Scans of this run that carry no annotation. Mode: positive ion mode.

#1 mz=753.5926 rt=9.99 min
  135.114 ... 88
  149.130 ... 121
  163.145 ... 99
  177.161 ... 70
  181.119 ... 48
  191.175 ... 49
  195.134 ... 122
  209.150 ... 70
  223.166 ... 48
  235.166 ... 44
  245.223 ... 50
  249.180 ... 88
  263.197 ... 80
  323.268 ... 119
  341.279 ... 156
  342.282 ... 42
  359.290 ... 999
  360.293 ... 264

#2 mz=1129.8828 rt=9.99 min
  323.268 ... 49
  341.279 ... 139
  359.292 ... 999
  360.293 ... 262

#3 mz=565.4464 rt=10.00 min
  95.085 ... 85
  107.084 ... 67
  109.099 ... 86
  121.098 ... 129
  135.115 ... 216
  149.130 ... 220
  163.108 ... 63
  163.145 ... 202
  177.161 ... 135
  181.117 ... 127
  189.161 ... 102
  191.175 ... 93
  195.136 ... 197
  203.174 ... 88
  205.154 ... 67
  209.149 ... 108
  223.166 ... 64
  235.163 ... 101
  237.179 ... 63
  245.222 ... 78
  249.181 ... 123
  263.196 ... 125
  277.211 ... 71
  323.268 ... 196
  324.270 ... 66
  341.278 ... 198
  359.289 ... 999
  360.291 ... 250

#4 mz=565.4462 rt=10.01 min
  107.084 ... 91
  109.100 ... 129
  121.099 ... 132
  135.116 ... 312
  149.130 ... 302
  150.135 ... 68
  151.109 ... 90
  163.144 ... 212
  177.160 ... 161
  181.118 ... 73
  187.143 ... 76
  189.160 ... 109
  195.134 ... 140
  203.176 ... 109
  209.151 ... 170
  217.190 ... 69
  223.164 ... 72
  231.205 ... 71
  245.222 ... 88
  249.181 ... 240
  263.198 ... 153
  277.210 ... 72
  323.266 ... 174
  324.270 ... 72
  341.277 ... 223
  359.288 ... 999
  360.290 ... 289
  361.294 ... 91

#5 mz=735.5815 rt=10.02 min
  95.084 ... 104
  121.098 ... 63
  135.114 ... 106
  149.130 ... 123
  153.090 ... 80
  161.127 ... 62
  163.145 ... 109
  164.146 ... 69
  169.122 ... 68
  177.126 ... 84
  177.161 ... 134
  181.118 ... 87
  191.174 ... 76
  195.133 ... 134
  203.175 ... 65
  209.149 ... 90
  217.193 ... 85
  231.206 ... 67
  235.163 ... 78
  249.178 ... 82
  263.197 ... 141
  277.217 ... 66
  301.135 ... 137
  323.267 ... 243
  341.279 ... 237
  359.287 ... 999
  360.291 ... 278
  455.304 ... 74

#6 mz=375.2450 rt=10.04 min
  49.952 ... 107
  107.084 ... 95
  109.064 ... 138
  109.099 ... 87
  119.081 ... 151
  124.076 ... 88
  149.022 ... 86
  149.131 ... 93
  158.003 ... 86
  171.124 ... 86
  173.129 ... 108
  175.149 ... 128
  177.125 ... 141
  191.176 ... 93
  193.124 ... 88
  201.164 ... 151
  253.074 ... 100
  257.212 ... 138
  263.202 ... 120
  267.211 ... 121
  275.205 ... 87
  286.112 ... 97
  323.266 ... 120
  328.189 ... 90
  335.183 ... 109
  337.205 ... 97
  357.276 ... 113
  375.248 ... 999

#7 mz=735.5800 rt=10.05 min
  105.068 ... 111
  135.073 ... 103
  135.114 ... 112
  149.128 ... 156
  155.068 ... 115
  163.145 ... 117
  177.161 ... 105
  180.098 ... 104
  195.135 ... 221
  205.156 ... 132
  219.172 ... 95
  231.204 ... 111
  242.202 ... 100
  245.220 ... 113
  263.192 ... 205
  264.198 ... 137
  277.210 ... 95
  301.139 ... 190
  321.233 ... 107
  323.265 ... 190
  337.238 ... 105
  341.271 ... 182
  359.288 ... 999
  360.287 ... 210
  375.243 ... 182
  377.250 ... 95
  457.310 ... 142
  519.340 ... 96

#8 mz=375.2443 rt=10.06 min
  95.087 ... 327
  107.049 ... 171
  126.041 ... 183
  133.121 ... 156
  135.115 ... 259
  137.087 ... 156
  141.001 ... 195
  145.112 ... 161
  149.095 ... 149
  151.071 ... 227
  155.076 ... 166
  156.186 ... 173
  187.778 ... 193
  215.176 ... 247
  218.192 ... 161
  221.129 ... 156
  227.177 ... 173
  240.140 ... 159
  248.153 ... 173
  254.153 ... 183
  266.185 ... 178
  321.037 ... 186
  337.207 ... 154
  340.066 ... 154
  341.271 ... 293
  355.249 ... 166
  373.187 ... 213
  375.242 ... 999

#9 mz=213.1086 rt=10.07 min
  91.051 ... 91
  91.875 ... 80
  93.057 ... 81
  104.056 ... 79
  105.072 ... 105
  110.060 ... 84
  111.042 ... 75
  119.073 ... 76
  120.080 ... 999
  121.083 ... 77
  123.053 ... 87
  124.045 ... 75
  129.990 ... 94
  137.059 ... 106
  137.090 ... 80
  138.123 ... 87
  139.034 ... 323
  141.050 ... 81
  154.080 ... 90
  155.067 ... 92
  168.074 ... 139
  169.081 ... 310
  170.094 ... 236
  172.918 ... 87
  178.966 ... 83
  184.059 ... 83
  192.978 ... 80
  194.045 ... 87

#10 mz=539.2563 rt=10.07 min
  71.917 ... 36
  119.079 ... 35
  149.132 ... 71
  154.052 ... 37
  165.089 ... 55
  173.020 ... 32
  187.056 ... 120
  191.098 ... 52
  218.121 ... 33
  251.190 ... 32
  258.147 ... 42
  269.187 ... 32
  278.081 ... 33
  305.238 ... 32
  319.217 ... 43
  348.337 ... 35
  372.101 ... 33
  411.361 ... 45
  412.354 ... 38
  435.260 ... 41
  451.191 ... 47
  480.238 ... 81
  481.242 ... 45
  495.345 ... 33
  510.194 ... 34
  522.364 ... 35
  537.308 ... 52
  539.253 ... 999

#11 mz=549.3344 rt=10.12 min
  180.097 ... 199
  181.104 ... 51
  229.169 ... 60
  257.160 ... 999
  258.161 ... 222
  547.364 ... 44

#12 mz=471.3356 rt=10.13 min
  109.113 ... 154
  123.119 ... 134
  133.099 ... 205
  149.093 ... 193
  155.008 ... 384
  161.128 ... 179
  165.092 ... 179
  173.129 ... 227
  177.161 ... 161
  189.158 ... 461
  190.164 ... 250
  201.198 ... 147
  203.175 ... 182
  205.152 ... 163
  209.130 ... 188
  211.156 ... 132
  215.174 ... 175
  223.111 ... 134
  235.167 ... 154
  241.191 ... 147
  249.176 ... 145
  319.188 ... 141
  321.707 ... 136
  323.224 ... 145
  409.333 ... 204
  413.211 ... 136
  431.227 ... 216
  471.338 ... 999

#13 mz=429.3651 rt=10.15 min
  95.086 ... 107
  108.053 ... 67
  109.099 ... 52
  133.103 ... 86
  136.038 ... 53
  145.098 ... 50
  147.114 ... 56
  149.094 ... 999
  150.097 ... 130
  151.072 ... 380
  151.100 ... 49
  163.140 ... 52
  165.089 ... 87
  173.127 ... 64
  187.104 ... 64
  189.126 ... 55
  190.095 ... 54
  191.102 ... 186
  199.145 ... 61
  205.118 ... 105
  206.129 ... 53
  215.138 ... 53
  227.179 ... 53
  253.199 ... 55
  255.209 ... 94
  324.320 ... 108
  324.381 ... 49
  396.365 ... 52

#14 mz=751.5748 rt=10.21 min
  135.114 ... 81
  147.115 ... 47
  149.131 ... 52
  161.129 ... 80
  175.144 ... 65
  195.134 ... 44
  229.154 ... 40
  321.253 ... 67
  339.263 ... 359
  340.266 ... 89
  357.273 ... 999
  358.276 ... 295
  359.283 ... 86
  375.283 ... 308
  376.285 ... 78

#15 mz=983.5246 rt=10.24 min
  155.067 ... 55
  173.079 ... 15
  191.085 ... 11
  199.086 ... 16
  205.102 ... 13
  210.097 ... 10
  213.105 ... 13
  347.152 ... 10
  357.273 ... 13
  358.291 ... 10
  397.269 ... 21
  471.291 ... 10
  478.254 ... 10
  479.320 ... 11
  482.330 ... 16
  485.338 ... 10
  500.750 ... 10
  535.275 ... 13
  553.269 ... 20
  591.341 ... 14
  607.268 ... 13
  607.860 ... 11
  625.363 ... 12
  693.439 ... 11
  787.510 ... 21
  788.630 ... 10
  806.453 ... 13
  983.526 ... 999

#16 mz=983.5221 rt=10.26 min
  105.065 ... 26
  141.052 ... 44
  155.067 ... 120
  156.072 ... 40
  173.074 ... 91
  203.131 ... 26
  205.099 ... 37
  213.110 ... 40
  249.126 ... 27
  279.296 ... 25
  357.258 ... 33
  367.183 ... 28
  375.279 ... 35
  397.264 ... 77
  419.275 ... 25
  433.336 ... 28
  465.268 ... 26
  471.195 ... 26
  485.313 ... 28
  488.331 ... 34
  489.302 ... 27
  493.364 ... 26
  500.231 ... 26
  503.350 ... 31
  613.283 ... 31
  738.711 ... 33
  851.274 ... 27
  983.523 ... 999

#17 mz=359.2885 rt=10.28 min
  95.084 ... 390
  105.068 ... 184
  107.084 ... 363
  109.099 ... 578
  119.084 ... 177
  121.100 ... 444
  133.098 ... 419
  135.041 ... 362
  135.115 ... 999
  147.116 ... 259
  149.131 ... 822
  151.108 ... 348
  159.114 ... 313
  161.130 ... 350
  163.109 ... 197
  163.144 ... 355
  175.145 ... 298
  177.123 ... 159
  177.161 ... 270
  181.119 ... 222
  189.161 ... 306
  195.134 ... 337
  203.175 ... 181
  213.155 ... 186
  221.146 ... 161
  263.203 ... 180
  323.264 ... 178
  359.287 ... 474

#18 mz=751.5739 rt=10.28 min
  109.097 ... 61
  121.099 ... 89
  123.116 ... 56
  135.116 ... 80
  149.130 ... 78
  161.129 ... 47
  162.133 ... 48
  163.146 ... 85
  167.100 ... 68
  175.145 ... 62
  181.120 ... 66
  195.135 ... 112
  201.158 ... 54
  207.136 ... 49
  209.149 ... 51
  215.178 ... 67
  223.167 ... 81
  237.181 ... 53
  249.182 ... 69
  263.195 ... 54
  339.265 ... 267
  340.263 ... 61
  341.271 ... 77
  357.273 ... 999
  358.275 ... 269
  359.287 ... 278
  375.282 ... 179
  376.287 ... 88

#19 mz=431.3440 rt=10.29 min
  109.099 ... 77
  133.097 ... 85
  135.115 ... 59
  137.053 ... 77
  147.115 ... 67
  149.094 ... 222
  150.098 ... 63
  151.073 ... 999
  152.076 ... 165
  159.113 ... 72
  161.130 ... 219
  165.087 ... 179
  166.089 ... 62
  171.111 ... 75
  173.096 ... 85
  177.087 ... 140
  191.104 ... 461
  192.106 ... 118
  199.141 ... 55
  205.120 ... 118
  253.190 ... 93
  255.211 ... 164
  271.200 ... 193
  273.214 ... 113
  289.212 ... 225
  335.190 ... 61
  366.293 ... 57
  429.308 ... 134

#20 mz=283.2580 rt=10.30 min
  91.054 ... 357
  93.069 ... 273
  95.084 ... 505
  97.063 ... 267
  97.098 ... 283
  107.084 ... 684
  109.098 ... 539
  110.103 ... 153
  111.079 ... 283
  111.115 ... 146
  121.100 ... 733
  122.105 ... 142
  123.114 ... 180
  125.094 ... 388
  135.114 ... 999
  137.128 ... 144
  139.108 ... 292
  149.130 ... 702
  150.132 ... 228
  151.145 ... 169
  153.125 ... 225
  163.144 ... 380
  167.140 ... 291
  177.160 ... 395
  181.155 ... 341
  191.176 ... 333
  247.238 ... 302
  248.244 ... 146

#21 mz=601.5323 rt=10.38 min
  109.100 ... 74
  111.079 ... 59
  121.099 ... 104
  125.094 ... 113
  135.115 ... 163
  139.110 ... 164
  143.104 ... 66
  149.130 ... 208
  153.125 ... 206
  157.120 ... 102
  163.146 ... 192
  167.140 ... 179
  171.135 ... 93
  177.160 ... 147
  181.156 ... 156
  185.150 ... 99
  191.176 ... 111
  195.170 ... 119
  199.165 ... 88
  209.186 ... 91
  213.181 ... 87
  227.197 ... 66
  247.238 ... 670
  248.241 ... 127
  265.249 ... 999
  266.251 ... 181
  283.259 ... 987
  284.262 ... 193

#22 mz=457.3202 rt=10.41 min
  137.094 ... 64
  149.092 ... 50
  165.087 ... 999
  166.091 ... 70
  457.320 ... 656

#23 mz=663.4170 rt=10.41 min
  117.094 ... 18
  166.089 ... 16
  182.040 ... 13
  225.014 ... 18
  226.161 ... 14
  259.074 ... 17
  307.116 ... 13
  323.254 ... 18
  327.226 ... 21
  327.282 ... 14
  337.178 ... 16
  341.666 ... 13
  343.168 ... 15
  345.172 ... 14
  357.196 ... 14
  359.193 ... 17
  359.253 ... 18
  361.139 ... 20
  361.211 ... 23
  361.254 ... 20
  479.463 ... 16
  605.419 ... 50
  606.420 ... 13
  660.406 ... 15
  661.359 ... 13
  661.414 ... 18
  661.466 ... 14
  663.418 ... 999

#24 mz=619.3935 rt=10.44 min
  155.068 ... 24
  301.145 ... 18
  319.218 ... 194
  320.222 ... 66
  321.236 ... 61
  323.249 ... 362
  341.248 ... 15
  352.210 ... 18
  359.252 ... 16
  539.999 ... 21
  561.386 ... 67
  562.395 ... 20
  619.394 ... 999

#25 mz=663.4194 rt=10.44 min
  154.984 ... 40
  159.114 ... 40
  189.101 ... 52
  197.092 ... 38
  263.197 ... 48
  283.283 ... 37
  319.217 ... 40
  323.248 ... 92
  324.255 ... 43
  325.231 ... 54
  327.226 ... 238
  328.225 ... 74
  329.216 ... 43
  338.142 ... 37
  345.164 ... 42
  347.176 ... 65
  357.210 ... 40
  359.250 ... 297
  360.253 ... 317
  361.255 ... 103
  362.154 ... 53
  362.265 ... 38
  363.275 ... 100
  364.240 ... 40
  365.263 ... 86
  367.203 ... 47
  661.389 ... 77
  663.418 ... 999

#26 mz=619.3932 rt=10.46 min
  301.151 ... 36
  317.207 ... 35
  319.217 ... 256
  320.223 ... 85
  321.233 ... 209
  322.239 ... 52
  323.250 ... 764
  324.254 ... 39
  539.998 ... 33
  561.386 ... 130
  562.398 ... 33
  619.392 ... 999

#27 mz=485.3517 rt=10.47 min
  109.099 ... 47
  119.088 ... 39
  150.131 ... 54
  155.088 ... 52
  161.131 ... 46
  162.018 ... 42
  163.112 ... 39
  173.073 ... 40
  173.127 ... 48
  175.142 ... 38
  191.176 ... 51
  196.122 ... 43
  261.077 ... 40
  273.174 ... 49
  286.844 ... 38
  290.149 ... 42
  321.269 ... 175
  322.275 ... 54
  328.106 ... 38
  336.166 ... 48
  337.266 ... 41
  339.215 ... 48
  357.227 ... 40
  423.316 ... 43
  482.363 ... 72
  483.227 ... 55
  483.340 ... 47
  485.351 ... 999

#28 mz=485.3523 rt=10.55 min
  107.085 ... 32
  121.098 ... 21
  133.101 ... 16
  143.083 ... 26
  147.116 ... 19
  149.062 ... 19
  163.142 ... 29
  165.084 ... 21
  186.063 ... 33
  187.073 ... 28
  203.095 ... 17
  203.183 ... 18
  215.164 ... 23
  217.131 ... 16
  217.187 ... 16
  221.197 ... 16
  229.190 ... 30
  245.150 ... 17
  255.210 ... 22
  273.220 ... 17
  280.333 ... 17
  320.172 ... 18
  321.270 ... 236
  322.272 ... 33
  339.103 ... 18
  373.234 ... 21
  473.312 ... 17
  485.352 ... 999

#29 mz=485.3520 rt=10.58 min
  95.084 ... 32
  110.106 ... 20
  115.962 ... 20
  131.086 ... 19
  133.104 ... 25
  145.103 ... 22
  147.116 ... 29
  149.063 ... 22
  149.129 ... 21
  160.077 ... 21
  173.128 ... 30
  177.161 ... 34
  181.102 ... 30
  185.127 ... 27
  187.140 ... 34
  214.998 ... 28
  217.188 ... 26
  234.155 ... 20
  247.159 ... 22
  283.154 ... 27
  307.228 ... 20
  321.271 ... 132
  322.276 ... 35
  371.243 ... 20
  482.355 ... 27
  483.333 ... 40
  483.363 ... 38
  485.353 ... 999

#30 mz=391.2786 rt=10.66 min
  109.062 ... 61
  121.064 ... 53
  121.099 ... 42
  137.058 ... 999
  138.061 ... 133
  149.095 ... 52
  163.072 ... 140
  165.087 ... 50
  177.088 ... 550
  178.089 ... 80
  191.104 ... 156
  205.115 ... 47
  371.187 ... 43
  373.270 ... 46

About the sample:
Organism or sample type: Homo sapiens
Instrument: maXis
Study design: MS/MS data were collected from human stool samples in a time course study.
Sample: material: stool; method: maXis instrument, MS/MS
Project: Human Stool Study from Human Stool
Keywords: Human, Time Course, Stool
